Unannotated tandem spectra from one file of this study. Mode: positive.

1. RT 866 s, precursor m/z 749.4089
  350.026 9.20
  547.347 2.15
  609.346 3.99
  747.312 3.53
  747.394 4.91
  749.409 100.00
  749.417 42.02

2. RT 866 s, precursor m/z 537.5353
  95.087 5.61
  98.106 10.47
  239.240 6.09
  281.294 10.08
  282.281 14.94
  283.282 6.85
  299.307 27.49
  300.311 7.32
  519.527 9.04
  537.539 100.00

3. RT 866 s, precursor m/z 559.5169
  195.126 0.81
  282.283 1.19
  559.522 100.00

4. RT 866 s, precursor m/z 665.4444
  119.052 24.14
  121.068 41.37
  166.988 21.98
  217.179 34.48
  223.144 15.52
  455.133 38.35
  519.041 27.16
  647.446 31.90
  663.382 22.41
  665.447 100.00

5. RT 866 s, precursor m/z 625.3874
  123.040 88.99
  142.061 100.00
  190.117 83.51
  540.217 31.86
  559.287 57.15
  609.358 72.55
  611.361 41.75
  623.320 69.21
  623.356 14.29
  623.415 82.41

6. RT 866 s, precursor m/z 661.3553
  112.054 10.16
  118.123 11.40
  131.066 10.30
  150.997 13.60
  659.298 11.13
  661.348 27.05
  661.352 23.07
  661.356 100.00
  661.360 31.86
  661.365 29.25

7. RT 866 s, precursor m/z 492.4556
  198.153 15.70
  199.153 8.43
  211.182 7.85
  270.317 4.65
  282.283 9.16
  357.148 15.26
  394.308 8.00
  490.443 9.59
  492.454 100.00
  492.461 68.16

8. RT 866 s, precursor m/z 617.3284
  111.044 9.70
  226.954 5.73
  483.201 8.65
  550.172 5.15
  615.310 6.20
  617.322 26.66
  617.330 43.51
  617.334 100.00

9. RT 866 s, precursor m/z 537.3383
  111.041 5.13
  199.100 3.54
  386.008 3.92
  521.297 3.10
  535.368 8.92
  535.376 3.23
  537.341 75.88
  537.345 100.00

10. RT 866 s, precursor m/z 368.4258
  368.386 7.46
  368.396 4.35
  368.426 100.00
  368.429 51.66

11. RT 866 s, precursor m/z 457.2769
  323.127 3.20
  325.138 4.53
  388.219 4.75
  408.242 5.41
  441.310 4.64
  455.332 8.50
  457.273 17.66
  457.276 63.82
  457.280 100.00
  457.283 37.96

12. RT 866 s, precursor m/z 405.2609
  315.304 3.27
  352.226 7.64
  405.259 20.83
  405.262 86.08
  405.265 100.00

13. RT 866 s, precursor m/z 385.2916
  178.090 8.11
  178.128 8.11
  199.100 3.67
  317.212 7.98
  337.094 6.08
  343.229 3.93
  345.279 8.49
  385.288 20.53
  385.291 42.09
  385.294 100.00

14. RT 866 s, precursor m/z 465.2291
  231.062 18.31
  463.226 15.66
  465.228 13.73
  465.232 23.85
  465.235 100.00

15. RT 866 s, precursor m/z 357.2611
  221.079 5.16
  259.212 4.50
  357.259 21.30
  357.262 49.19
  357.265 100.00

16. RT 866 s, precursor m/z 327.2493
  327.213 8.94
  327.228 9.50
  327.250 100.00
  327.256 14.64

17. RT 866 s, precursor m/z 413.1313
  107.967 15.28
  107.968 28.00
  107.972 15.73
  114.032 16.43
  123.939 14.82
  294.935 21.53
  413.126 31.71
  413.129 100.00
  413.132 64.11
  413.135 22.68

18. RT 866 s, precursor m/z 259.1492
  121.991 66.65
  135.080 40.91
  137.108 43.94
  162.981 48.50
  185.078 29.54
  203.030 42.44
  241.141 52.29
  259.151 96.24
  259.153 100.00

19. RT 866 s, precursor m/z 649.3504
  98.036 27.88
  133.089 41.36
  156.080 25.00
  326.059 27.39
  475.065 24.52
  581.279 25.49
  647.346 27.39
  649.346 92.29
  649.350 100.00
  649.354 45.68

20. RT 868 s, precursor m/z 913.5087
  525.234 4.95
  669.427 11.61
  843.242 11.61
  856.482 11.83
  906.535 10.97
  907.529 8.39
  907.591 2.58
  911.480 11.61
  913.509 100.00
  913.518 35.69

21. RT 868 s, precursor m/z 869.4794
  303.152 10.94
  311.929 32.84
  411.239 35.33
  529.396 25.37
  731.397 12.94
  867.334 41.28
  867.492 28.37
  867.543 11.94
  869.476 75.15
  869.490 100.00

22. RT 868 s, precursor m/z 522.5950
  522.590 13.05
  522.593 69.09
  522.597 61.47
  522.600 100.00
  522.604 84.77

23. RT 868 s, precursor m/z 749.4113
  106.075 10.81
  147.080 16.28
  610.353 11.38
  744.455 14.40
  744.459 15.71
  749.400 16.43
  749.404 36.45
  749.409 100.00
  749.413 59.08
  749.417 29.69

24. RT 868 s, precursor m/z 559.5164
  559.518 100.00
  559.522 57.76
  559.544 1.38
  559.548 3.91
  559.552 1.04

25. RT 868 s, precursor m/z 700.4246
  105.070 42.50
  121.066 28.76
  536.334 28.34
  615.047 14.59
  617.212 20.42
  700.423 100.00

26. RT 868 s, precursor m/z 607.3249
  100.039 7.53
  101.060 7.53
  147.119 6.23
  151.000 5.82
  200.238 6.83
  201.246 5.12
  605.428 5.22
  607.323 49.10
  607.327 100.00
  607.331 34.64

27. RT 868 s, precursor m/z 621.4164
  97.102 8.29
  124.122 12.02
  133.089 8.41
  142.064 11.06
  165.092 6.61
  242.931 5.53
  349.160 6.85
  619.271 7.81
  619.417 7.33
  621.420 100.00

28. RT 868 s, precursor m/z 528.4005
  130.072 3.97
  130.159 92.09
  130.161 100.00
  130.163 37.84
  131.067 4.46
  131.158 14.05
  131.162 15.04
  528.396 9.09
  528.400 18.35

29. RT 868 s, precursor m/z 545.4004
  121.066 12.05
  148.090 12.82
  171.066 10.25
  403.235 14.61
  530.389 15.89
  543.387 11.28
  545.397 46.66
  545.401 20.76
  545.404 100.00
  545.408 21.53

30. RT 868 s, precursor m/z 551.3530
  111.044 16.49
  142.938 27.47
  199.091 28.02
  356.283 24.18
  465.157 15.94
  549.375 31.32
  551.347 40.13
  551.351 19.78
  551.355 100.00
  551.358 24.18

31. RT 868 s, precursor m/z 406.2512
  119.087 22.41
  119.088 8.64
  119.090 16.81
  141.073 5.79
  155.086 6.65
  196.107 6.17
  196.112 6.17
  196.114 14.72
  406.252 40.09
  406.255 100.00

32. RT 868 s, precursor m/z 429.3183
  299.151 17.04
  429.315 28.61
  429.318 55.62
  429.322 100.00

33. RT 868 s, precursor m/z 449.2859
  111.041 8.80
  133.092 8.23
  269.079 6.54
  383.092 8.12
  402.261 8.34
  419.002 9.36
  434.277 8.34
  447.265 7.67
  449.286 100.00
  449.289 37.65

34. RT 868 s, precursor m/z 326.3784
  184.209 7.35
  326.376 35.01
  326.379 71.48
  326.382 100.00

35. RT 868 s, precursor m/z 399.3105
  135.120 8.56
  192.101 9.13
  277.219 10.61
  301.073 11.07
  358.152 8.91
  383.281 13.59
  399.306 33.79
  399.310 76.61
  399.313 100.00
  399.316 34.94

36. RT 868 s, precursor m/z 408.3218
  198.149 9.09
  211.182 8.79
  405.259 12.17
  405.265 26.37
  405.268 9.77
  406.268 16.08
  406.271 10.52
  408.319 19.31
  408.322 100.00
  408.325 45.17

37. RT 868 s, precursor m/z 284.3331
  283.312 11.07
  284.078 1.42
  284.297 6.24
  284.326 21.56
  284.329 12.77
  284.331 55.62
  284.334 100.00
  284.337 25.68
  284.339 55.76

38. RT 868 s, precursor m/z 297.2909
  186.228 10.13
  199.180 30.37
  212.240 20.25
  239.240 15.82
  240.234 16.46
  254.284 22.79
  254.287 21.52
  297.287 24.68
  297.290 23.73
  297.293 100.00

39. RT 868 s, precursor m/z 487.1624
  184.891 13.48
  216.925 20.76
  226.954 40.58
  226.956 20.92
  226.958 20.13
  283.977 15.37
  487.159 29.64
  487.162 29.79
  487.166 74.17
  487.169 100.00

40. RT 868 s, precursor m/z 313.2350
  135.998 4.39
  251.179 7.35
  296.261 4.14
  297.102 7.18
  313.230 30.59
  313.233 28.83
  313.236 100.00
  313.239 74.80

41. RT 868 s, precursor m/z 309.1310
  146.024 9.66
  309.130 40.97
  309.133 100.00
  309.135 30.05

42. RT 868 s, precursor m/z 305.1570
  152.978 8.65
  170.963 8.29
  170.965 2.64
  189.016 5.28
  273.119 7.20
  305.153 13.84
  305.156 35.42
  305.159 83.50
  305.161 100.00

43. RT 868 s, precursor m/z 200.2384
  116.144 1.51
  116.146 8.52
  200.238 26.27
  200.241 100.00

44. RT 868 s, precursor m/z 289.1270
  215.093 4.19
  247.059 5.77
  289.124 23.86
  289.126 100.00
  289.129 20.25

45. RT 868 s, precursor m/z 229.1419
  228.998 2.42
  229.142 100.00
  229.144 18.91
  229.149 17.86

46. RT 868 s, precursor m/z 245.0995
  117.989 18.33
  143.074 18.57
  215.091 14.76
  245.098 19.52
  245.100 43.80
  245.103 100.00

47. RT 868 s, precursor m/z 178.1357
  104.049 11.71
  108.083 11.34
  123.091 9.67
  133.076 10.22
  135.093 15.25
  136.097 15.25
  137.109 14.31
  178.134 47.78
  178.136 100.00
  178.138 64.89

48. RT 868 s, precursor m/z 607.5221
  538.547 14.51
  605.576 40.33
  605.619 11.83
  607.518 40.87
  607.526 40.33
  607.530 100.00

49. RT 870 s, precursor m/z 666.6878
  128.144 2.75
  128.146 6.65
  130.159 38.40
  130.161 44.70
  130.163 100.00
  131.163 10.78
  131.165 11.51
  132.168 2.18
  537.542 4.10

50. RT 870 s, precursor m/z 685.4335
  95.091 4.50
  130.163 3.78
  155.072 3.67
  427.304 4.86
  559.518 7.63
  576.504 3.90
  619.527 4.68
  685.427 19.21
  685.435 59.03
  685.439 100.00

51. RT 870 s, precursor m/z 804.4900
  105.072 29.32
  121.066 24.10
  131.087 28.91
  133.089 29.32
  147.086 29.71
  736.028 24.90
  804.482 51.42
  804.491 100.00
  804.495 29.32
  804.500 21.29

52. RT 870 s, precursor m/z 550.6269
  550.227 0.96
  550.483 0.88
  550.628 100.00
  550.631 97.46
  550.635 15.92
  550.639 39.55
  550.643 15.14

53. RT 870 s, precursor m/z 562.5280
  560.524 100.00
  562.524 4.22
  562.531 7.20

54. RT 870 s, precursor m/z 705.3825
  98.036 6.19
  115.040 7.07
  446.126 6.10
  603.393 6.81
  703.362 9.81
  703.387 9.46
  705.379 24.23
  705.383 18.04
  705.387 100.00
  705.391 14.06

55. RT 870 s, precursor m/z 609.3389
  609.342 100.00
  609.346 18.09
  609.370 1.08
  609.374 0.95

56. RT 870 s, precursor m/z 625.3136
  473.290 1.43
  623.320 0.58
  623.336 4.23
  625.310 25.02
  625.314 100.00
  625.318 36.35
  625.322 14.07

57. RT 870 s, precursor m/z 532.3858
  95.087 22.44
  149.100 19.68
  321.241 33.19
  404.241 34.79
  515.361 42.33
  515.368 37.98
  517.365 24.26
  532.385 100.00
  532.389 59.03
  532.393 56.30

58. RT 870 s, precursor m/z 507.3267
  351.171 33.64
  473.273 22.58
  507.324 50.24
  507.328 60.35
  507.331 100.00

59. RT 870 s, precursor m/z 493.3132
  98.036 8.23
  107.970 7.43
  112.051 14.27
  418.012 5.55
  491.346 4.96
  493.310 35.47
  493.313 100.00
  493.317 80.76

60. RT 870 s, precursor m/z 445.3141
  311.122 4.35
  370.020 2.90
  376.134 2.22
  378.230 7.16
  393.198 4.35
  404.025 5.20
  445.309 20.37
  445.312 47.56
  445.316 100.00
  445.319 54.39

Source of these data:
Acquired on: timsTOF fleX
Sample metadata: method: timsTOF fleX; run type: blank
Title: TIMSCONVERT Raw Data LC-TIMS-MS/MS MALDI-TIMS-qTOF-DD MAALDI-TIMS-qTOF-IMS
